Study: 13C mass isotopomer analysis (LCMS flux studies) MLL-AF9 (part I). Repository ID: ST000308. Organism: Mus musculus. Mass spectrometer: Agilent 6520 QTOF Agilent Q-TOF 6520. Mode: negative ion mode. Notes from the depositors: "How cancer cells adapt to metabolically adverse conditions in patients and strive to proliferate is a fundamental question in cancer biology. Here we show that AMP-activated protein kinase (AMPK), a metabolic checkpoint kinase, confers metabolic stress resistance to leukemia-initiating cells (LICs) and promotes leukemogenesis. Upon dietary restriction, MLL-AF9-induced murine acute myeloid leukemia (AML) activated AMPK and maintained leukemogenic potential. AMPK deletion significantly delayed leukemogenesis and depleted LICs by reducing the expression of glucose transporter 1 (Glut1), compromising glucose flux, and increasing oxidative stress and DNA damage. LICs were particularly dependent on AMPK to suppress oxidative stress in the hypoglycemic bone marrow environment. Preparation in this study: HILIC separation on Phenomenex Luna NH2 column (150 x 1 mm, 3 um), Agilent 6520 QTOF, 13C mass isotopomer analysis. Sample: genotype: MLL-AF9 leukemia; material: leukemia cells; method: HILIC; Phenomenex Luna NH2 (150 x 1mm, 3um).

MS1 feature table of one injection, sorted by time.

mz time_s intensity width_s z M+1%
897.285 1644 4.1e3 18 1 62
957.251 1644 2.6e3 20 1 93
1017.217 1644 1.5e3 10 - -
818.309 1645 1.2e3 9 - -
819.305 1646 4.6e3 10 1 67
943.529 1646 3.2e3 45 1 79
452.160 1646 2.3e3 15 - -
793.310 1646 1.9e3 8 1 73
890.490 1646 1.2e3 19 - -
451.160 1647 4.7e3 11 - -
965.514 1647 2.7e3 61 - -
1140.075 1647 2.7e3 15 2 127
425.054 1647 1.9e3 11 - -
486.248 1647 1.4e3 54 - -
471.762 1647 1.4e3 40 - -
427.054 1647 1.3e3 6 - -
463.258 1647 1.3e3 4 - -
517.265 1648 2.1e3 6 - -
966.007 1648 1.3e3 15 - -
889.487 1650 2.6e3 32 - -
917.510 1650 1.8e3 56 - -
663.344 1650 1.5e3 19 - -
529.282 1652 1.5e3 37 - -
663.459 1653 2.2e3 33 1 36
724.508 1653 1.7e3 18 - -
422.107 1653 1.4e3 17 - -
607.056 1654 4.0e3 17 1 51
345.082 1654 4.0e3 25 - -
621.115 1654 3.3e3 15 - -
458.239 1654 2.2e3 39 - -
592.170 1654 1.5e3 6 - -
599.108 1655 4.6e3 25 1 60
617.120 1655 4.1e3 15 - -
619.128 1655 2.8e3 24 - -
623.100 1655 2.5e3 14 - -
622.111 1655 1.8e3 14 - -
388.130 1655 1.8e3 128 - -
331.106 1655 1.7e3 10 - -
260.918 1655 1.7e3 28 - -
389.118 1655 1.4e3 7 - -
